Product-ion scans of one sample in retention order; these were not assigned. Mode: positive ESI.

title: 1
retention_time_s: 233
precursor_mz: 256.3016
MZ: [234.9849, 198.9461, 164.9541, 179.9677, 217.9707, 191.9746, 127.0487, 200.9802, 128.0040, 148.9477, 158.9460, 216.9643, 236.9816, 203.9455, 124.9597, 193.0268, 140.0198, 160.9927, 182.9331, 195.2149, 172.8957, 199.9600, 128.0378]
h: [999, 779, 425, 409, 401, 393, 362, 362, 346, 346, 346, 338, 322, 315, 307, 291, 252, 252, 244, 236, 228, 220, 102]

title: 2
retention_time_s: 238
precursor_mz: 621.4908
MZ: [425.3362, 481.8572, 522.4026, 169.1578, 505.9371, 197.1553, 472.8595, 621.4976, 428.3602, 536.0005, 560.9145, 408.8545, 510.9549, 523.4107, 497.3376, 504.9884, 294.2175, 443.1976, 356.1156, 539.1942, 252.0535, 517.7578, 423.1320, 197.0770, 360.9813, 471.1600, 613.5540]
h: [999, 605, 570, 438, 377, 359, 350, 350, 333, 333, 324, 315, 298, 289, 280, 280, 272, 272, 263, 245, 219, 219, 114, 79, 53, 44, 44]

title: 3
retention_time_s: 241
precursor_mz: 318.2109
MZ: [205.1558, 206.1664, 263.1738, 297.1507, 240.1667, 249.9470, 307.0378, 281.9649, 261.2206, 292.2678, 260.1087, 316.2416, 277.9382, 254.2482, 136.9397, 243.0130, 178.1432, 243.0347, 233.1092, 150.1111, 184.1438, 163.1339, 274.9399, 252.2653, 221.1797, 272.9796, 128.9358, 265.0273]
h: [999, 688, 675, 675, 648, 648, 635, 621, 607, 567, 554, 554, 540, 513, 500, 500, 486, 486, 459, 446, 446, 419, 419, 391, 378, 351, 324, 257]

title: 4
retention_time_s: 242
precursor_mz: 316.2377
MZ: [316.2352, 154.0384, 192.9355, 184.1373, 241.1548, 207.9129, 158.9560, 231.9861, 136.9490, 213.9517, 278.9612, 299.2336, 185.1500, 133.1211, 277.9548, 135.0757, 238.1904, 169.1163, 217.2224, 214.9311, 248.9819, 262.9575, 203.1759, 226.1569, 298.2291, 208.8927, 152.0267, 296.7332]
h: [999, 393, 393, 365, 351, 344, 324, 310, 296, 296, 276, 276, 269, 262, 262, 255, 248, 214, 214, 207, 207, 200, 186, 179, 158, 145, 96, 90]

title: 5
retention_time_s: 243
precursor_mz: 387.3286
MZ: [205.1598, 314.2682, 282.8376, 178.1459, 282.1418, 297.9301, 176.0929, 328.9380, 206.1752, 259.8359, 188.1139, 316.8954, 209.9268, 270.9543, 281.9646, 286.2219, 206.1599, 171.8478, 327.9857, 281.0963, 323.8926, 206.1637, 208.0938, 236.1856, 196.1170, 292.9488, 367.1604, 164.1294]
h: [999, 381, 361, 340, 340, 340, 319, 312, 298, 278, 270, 270, 257, 257, 250, 250, 243, 236, 236, 229, 229, 222, 222, 222, 208, 208, 208, 201]

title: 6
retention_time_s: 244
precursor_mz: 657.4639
MZ: [657.4634, 195.7770, 551.7971, 269.1945, 328.2308, 634.0351, 477.3847, 228.1706, 241.1022, 486.9081, 212.1417, 326.2289, 527.2845, 351.1896, 524.3367, 294.2169, 510.8334, 386.2823, 520.8149, 655.4639, 622.7885, 623.4205, 536.7150, 257.1893, 545.3310]
h: [999, 230, 217, 204, 204, 200, 166, 153, 153, 153, 136, 136, 136, 132, 132, 128, 128, 111, 111, 111, 106, 106, 77, 72, 42]

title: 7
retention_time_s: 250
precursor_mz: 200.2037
MZ: [156.9804, 174.9968, 156.0012, 138.9718, 158.9930, 121.9717, 139.9774, 170.9539, 116.9961, 158.0264, 96.9521, 151.9335, 140.9760, 152.0831, 173.0973, 94.9556, 101.9634, 107.0053, 110.1286, 120.9670, 122.9689, 127.0151, 162.9966, 110.9888, 176.9391, 176.9993, 179.0316, 183.9359]
h: [999, 757, 462, 394, 394, 386, 379, 371, 356, 348, 333, 333, 325, 325, 325, 318, 318, 318, 318, 310, 303, 265, 257, 250, 250, 212, 204, 189]

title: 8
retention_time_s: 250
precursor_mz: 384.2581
MZ: [205.1608, 384.2564, 178.1462, 293.7260, 317.0194, 264.9430, 335.9641, 188.0156, 156.1570, 304.9418, 317.2215, 358.2334, 319.9606, 336.2013, 206.1632, 264.0108, 146.1383, 211.1369, 179.1488, 234.1588, 365.9486, 367.2367, 144.0942, 223.1735, 276.9966, 371.4292, 196.1616, 275.2271]
h: [999, 243, 133, 62, 62, 57, 57, 56, 55, 55, 55, 55, 52, 52, 51, 51, 50, 50, 49, 48, 47, 47, 46, 46, 46, 46, 44, 44]

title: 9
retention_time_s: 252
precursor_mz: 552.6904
MZ: [127.1031, 128.1099, 529.5914, 224.1767, 448.4637, 513.1710, 418.8682, 194.1096, 252.1705, 310.9109, 501.6526, 95.0196, 515.7126, 353.3227, 355.1096, 428.9990, 387.2571, 294.2209, 390.1532, 481.2238, 309.1935, 519.3215, 495.2446, 413.3260, 404.4073, 433.4050, 476.9325, 493.0190]
h: [999, 484, 460, 404, 380, 380, 365, 325, 317, 309, 301, 285, 285, 278, 270, 262, 254, 246, 246, 246, 230, 230, 198, 182, 151, 151, 151, 151]

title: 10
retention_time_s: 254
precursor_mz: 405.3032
MZ: [405.3055, 252.9265, 270.9281, 263.1157, 257.7866, 135.1335, 320.9797, 192.1374, 134.9577, 203.0681, 119.1022, 220.9637, 324.8857, 177.0768, 249.0981, 116.9484, 380.8871, 185.1391, 206.1401, 340.9185, 321.2544, 253.0499, 253.9024, 131.9570, 75.9930, 171.8347]
h: [999, 404, 369, 361, 354, 340, 333, 319, 290, 290, 276, 262, 262, 255, 255, 234, 234, 227, 227, 227, 213, 198, 184, 78, 35, 35]

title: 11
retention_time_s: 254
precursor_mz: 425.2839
MZ: [133.1027, 239.1621, 313.6757, 144.1002, 321.8504, 319.8752, 363.8763, 193.1125, 349.9076, 360.9040, 338.2445, 384.8675, 105.0827, 236.8774, 128.1054, 352.2684, 285.0445, 340.2237, 381.2601, 330.9410, 323.3090, 341.2456, 372.4119, 405.2804, 193.8712, 261.1595, 379.1177, 307.8929]
h: [999, 796, 767, 739, 739, 724, 680, 666, 637, 637, 622, 608, 594, 579, 565, 550, 536, 536, 536, 521, 507, 507, 507, 507, 492, 492, 492, 478]

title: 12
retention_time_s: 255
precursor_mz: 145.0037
MZ: [104.0275, 97.9680, 121.9871, 103.9838, 139.0276, 124.9864, 88.9648, 123.9870, 118.9830, 133.9745, 122.0410, 142.0799]
h: [999, 583, 562, 489, 458, 375, 333, 333, 270, 239, 104, 104]

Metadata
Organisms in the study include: Acropora, Porites
Instrument: maXis
Study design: Coral holobionts on remote reef islands were sampled along transects across the interface with competing algae or other corals. Samples A to E run from coral, through the interaction zone, into the competitor. The study tests how self versus non-self interactions change the coral metabolome.
Sample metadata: transect sample: C; extract: 70% methanol; method: maXis qTOF positive mode; setting: Vostok island; material: coral or algae tissue disc
Dataset: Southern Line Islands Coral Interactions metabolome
